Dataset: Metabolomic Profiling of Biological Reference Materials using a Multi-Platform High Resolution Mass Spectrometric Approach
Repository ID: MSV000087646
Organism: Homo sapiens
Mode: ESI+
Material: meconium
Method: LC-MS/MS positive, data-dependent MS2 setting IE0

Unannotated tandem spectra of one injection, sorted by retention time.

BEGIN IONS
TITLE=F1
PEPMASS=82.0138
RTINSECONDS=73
58.9981 54
62.0239 3
71.0292 100
77.0084 27
80.0344 55
82.0138 9
END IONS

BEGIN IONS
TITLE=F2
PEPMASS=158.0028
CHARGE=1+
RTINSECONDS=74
78.9969 4
97.0076 23
106.9919 30
125.0025 100
148.0182 1
158.0027 3
END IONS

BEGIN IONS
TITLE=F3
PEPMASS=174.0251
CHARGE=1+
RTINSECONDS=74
97.0074 41
111.9591 70
128.0191 90
132.0806 37
146.0300 36
151.0546 100
END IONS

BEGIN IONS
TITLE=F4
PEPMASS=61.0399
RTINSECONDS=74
56.9651 3
61.0399 100
END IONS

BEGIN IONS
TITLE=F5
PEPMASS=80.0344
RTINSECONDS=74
53.0026 10
53.0390 3
56.9650 23
58.9981 13
59.9988 3
60.0216 5
61.0399 3
69.0270 4
71.0292 100
77.0083 7
80.0345 58
END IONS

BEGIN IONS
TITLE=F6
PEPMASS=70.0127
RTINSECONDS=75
56.9651 100
58.5048 3
67.5101 22
END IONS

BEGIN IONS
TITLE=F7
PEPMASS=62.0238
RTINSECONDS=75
50.5161 5
58.9981 24
59.5214 100
59.9989 1
60.0217 5
END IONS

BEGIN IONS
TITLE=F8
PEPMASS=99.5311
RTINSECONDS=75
56.9651 3
57.9351 3
58.9981 87
77.0084 44
82.0138 100
95.0190 9
97.0078 5
END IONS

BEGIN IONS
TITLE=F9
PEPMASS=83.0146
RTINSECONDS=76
55.0547 5
58.9980 11
59.9988 11
60.0218 9
69.0270 10
71.0292 100
72.0279 15
77.0085 4
80.0344 57
81.0332 11
END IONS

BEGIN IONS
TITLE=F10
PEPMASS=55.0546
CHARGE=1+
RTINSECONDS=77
51.0233 1
53.0026 16
53.0390 33
55.0546 100
END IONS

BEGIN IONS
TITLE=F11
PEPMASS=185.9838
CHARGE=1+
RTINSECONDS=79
51.8951 19
85.0283 47
113.9638 44
126.0549 100
END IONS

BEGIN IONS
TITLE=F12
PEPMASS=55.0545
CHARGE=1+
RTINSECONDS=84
51.0233 1
53.0026 16
53.0389 32
55.0545 100
END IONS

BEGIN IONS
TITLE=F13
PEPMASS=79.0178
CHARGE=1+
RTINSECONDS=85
50.1136 2
50.8390 2
56.9651 100
60.9794 2
62.8553 2
67.5100 21
69.5271 2
76.5151 19
79.0182 2
END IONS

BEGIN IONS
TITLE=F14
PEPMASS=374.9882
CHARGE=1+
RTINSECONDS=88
62.9819 9
90.9764 2
104.9922 22
116.9923 2
118.9715 28
120.9872 2
126.9736 1
132.9871 2
144.9871 1
148.9821 11
156.9849 3
159.0027 12
160.9819 2
170.9639 11
178.9925 8
194.9613 2
200.9744 10
202.9926 2
221.0031 16
224.9721 2
238.9513 29
239.0134 100
260.9958 1
268.9621 26
307.0044 2
END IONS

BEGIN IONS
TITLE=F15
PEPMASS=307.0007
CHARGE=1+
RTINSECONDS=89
62.9819 18
100.9587 3
104.9923 24
116.9920 3
118.9715 20
120.9871 1
126.9741 4
132.9874 3
142.9385 5
144.9853 3
148.9822 12
156.9847 12
159.0029 12
160.9816 2
170.9639 25
174.9984 1
178.9927 9
198.9954 1
200.9745 36
202.9924 3
221.0031 21
238.9500 1
239.0135 100
END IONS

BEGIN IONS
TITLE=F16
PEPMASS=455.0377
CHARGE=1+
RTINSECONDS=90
62.9819 3
104.9922 8
118.9716 4
132.9870 1
148.9821 8
156.9849 3
159.0028 6
170.9640 2
178.9927 6
200.9745 13
202.9929 2
221.0032 16
239.0135 100
242.9854 1
260.9956 5
274.9742 1
316.9861 2
334.9961 5
377.0058 1
395.0171 7
437.0273 2
455.0386 9
END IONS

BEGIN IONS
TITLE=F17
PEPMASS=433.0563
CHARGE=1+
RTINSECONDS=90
71.0855 7
85.1013 5
104.9920 9
118.9716 6
148.9823 7
159.0029 9
165.0007 5
177.0011 6
178.9791 4
178.9931 3
194.9766 5
196.9902 11
202.9926 3
208.9903 6
221.0049 13
236.9864 4
238.9739 3
239.0155 68
251.0008 6
252.9801 14
257.0275 6
270.9907 20
277.0396 14
280.9770 7
281.0115 10
293.0114 6
294.9912 15
298.9868 8
299.0199 4
313.0014 100
313.0378 5
331.0129 12
337.0607 3
355.0116 21
373.0216 15
415.0328 5
END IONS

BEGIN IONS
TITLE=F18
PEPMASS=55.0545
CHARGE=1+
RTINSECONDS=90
51.0233 1
53.0026 13
53.0389 34
55.0546 100
END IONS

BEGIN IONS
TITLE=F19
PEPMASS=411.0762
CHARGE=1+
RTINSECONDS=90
82.9977 1
119.0189 1
127.9732 1
143.0187 12
155.0195 1
156.9983 4
161.0292 9
173.0294 3
175.0087 12
189.0244 1
199.0216 7
205.0190 1
217.0181 100
229.0189 2
230.9981 3
235.0297 36
235.0532 2
241.0197 1
247.0319 2
249.0082 6
253.0399 2
259.0301 9
273.0108 1
277.0089 2
277.0403 63
289.0398 2
290.9862 3
291.0195 91
295.0508 17
309.0300 70
309.0674 1
327.0411 3
333.0280 5
337.0965 2
351.0407 26
351.0773 2
END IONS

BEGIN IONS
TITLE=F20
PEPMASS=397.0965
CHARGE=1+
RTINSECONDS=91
203.0526 8
217.0319 1
239.0605 1
253.0005 1
256.0048 1
263.0612 14
275.0607 4
277.0403 100
281.1858 1
295.0504 14
337.0615 20
337.0975 2
END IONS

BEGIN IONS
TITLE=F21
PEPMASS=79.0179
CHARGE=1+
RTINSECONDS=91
51.0233 4
51.1037 2
52.0311 2
53.0026 15
53.0389 13
55.0182 6
56.9651 100
58.5051 2
61.0399 2
63.2771 2
67.5100 22
75.1242 2
76.5152 25
79.0176 3
END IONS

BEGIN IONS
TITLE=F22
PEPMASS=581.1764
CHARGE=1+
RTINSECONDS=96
92.0796 1
114.9888 1
154.1792 1
205.0542 1
223.0668 2
234.1730 1
265.0764 37
277.0761 9
279.0557 100
295.9752 1
297.0660 4
309.0660 3
319.0703 2
339.0768 40
339.1169 2
350.8215 1
355.0961 1
381.0872 3
387.1341 48
387.1846 2
389.1364 2
399.0969 6
417.8009 1
517.3595 1
END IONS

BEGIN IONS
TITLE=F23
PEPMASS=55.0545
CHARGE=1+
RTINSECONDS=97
53.0026 17
53.0389 35
55.0546 100
END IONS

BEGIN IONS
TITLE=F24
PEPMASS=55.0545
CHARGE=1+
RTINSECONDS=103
51.0234 1
53.0026 15
53.0390 32
55.0546 100
END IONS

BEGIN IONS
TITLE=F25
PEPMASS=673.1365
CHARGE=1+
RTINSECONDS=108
173.9845 3
215.9951 36
224.0008 3
226.0164 3
227.9945 5
234.0058 4
239.9942 3
242.9823 2
243.9894 2
257.0214 27
258.0066 9
265.0260 2
267.9909 4
276.0163 100
286.0016 8
291.0412 3
292.0442 4
294.0267 19
299.0325 2
309.0189 2
317.0442 3
322.0224 6
327.0256 5
328.0090 3
346.0217 80
359.0522 19
364.0316 35
377.0645 17
382.0432 20
406.0815 2
429.0595 5
434.0384 3
447.0696 20
465.0811 19
549.0959 3
585.1208 3
END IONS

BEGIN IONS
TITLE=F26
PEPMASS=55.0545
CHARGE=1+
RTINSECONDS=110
51.0232 2
53.0025 14
53.0389 34
55.0546 100
END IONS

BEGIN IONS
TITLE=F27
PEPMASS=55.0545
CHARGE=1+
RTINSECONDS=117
51.0233 2
53.0026 15
53.0390 37
55.0546 100
END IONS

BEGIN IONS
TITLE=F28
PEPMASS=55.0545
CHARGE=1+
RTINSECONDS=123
51.0234 2
53.0025 13
53.0390 37
55.0546 100
END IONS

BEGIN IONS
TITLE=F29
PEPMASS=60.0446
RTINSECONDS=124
60.0447 100
60.0528 39
60.0810 13
END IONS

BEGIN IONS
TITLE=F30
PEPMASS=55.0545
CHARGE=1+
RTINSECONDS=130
53.0025 15
53.0390 33
55.0546 100
END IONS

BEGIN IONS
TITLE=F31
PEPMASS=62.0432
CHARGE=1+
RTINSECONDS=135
58.6283 2
62.0432 100
END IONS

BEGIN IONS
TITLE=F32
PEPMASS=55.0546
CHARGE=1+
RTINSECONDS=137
51.0231 1
53.0026 12
53.0389 36
55.0546 100
END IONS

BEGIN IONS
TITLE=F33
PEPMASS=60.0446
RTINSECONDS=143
54.0060 1
60.0447 100
END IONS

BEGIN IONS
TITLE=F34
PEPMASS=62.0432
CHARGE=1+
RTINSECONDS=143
62.0321 29
62.0369 61
62.0433 100
END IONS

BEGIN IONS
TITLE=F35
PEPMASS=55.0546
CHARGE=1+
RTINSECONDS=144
51.0233 2
53.0026 14
53.0390 38
55.0546 100
END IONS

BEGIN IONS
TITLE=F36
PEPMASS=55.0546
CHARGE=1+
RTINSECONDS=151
51.0233 2
53.0026 15
53.0389 37
55.0546 100
END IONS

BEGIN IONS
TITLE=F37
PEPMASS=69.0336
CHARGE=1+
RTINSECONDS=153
53.0026 10
69.0336 100
END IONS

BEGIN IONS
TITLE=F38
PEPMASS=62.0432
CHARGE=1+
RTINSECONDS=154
62.0321 28
62.0369 64
62.0432 100
END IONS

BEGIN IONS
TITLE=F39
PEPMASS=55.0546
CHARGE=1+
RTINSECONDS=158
51.0233 1
53.0026 15
53.0390 38
55.0546 100
END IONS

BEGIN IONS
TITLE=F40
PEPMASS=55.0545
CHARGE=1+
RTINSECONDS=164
51.0233 2
53.0026 17
53.0389 40
55.0545 100
END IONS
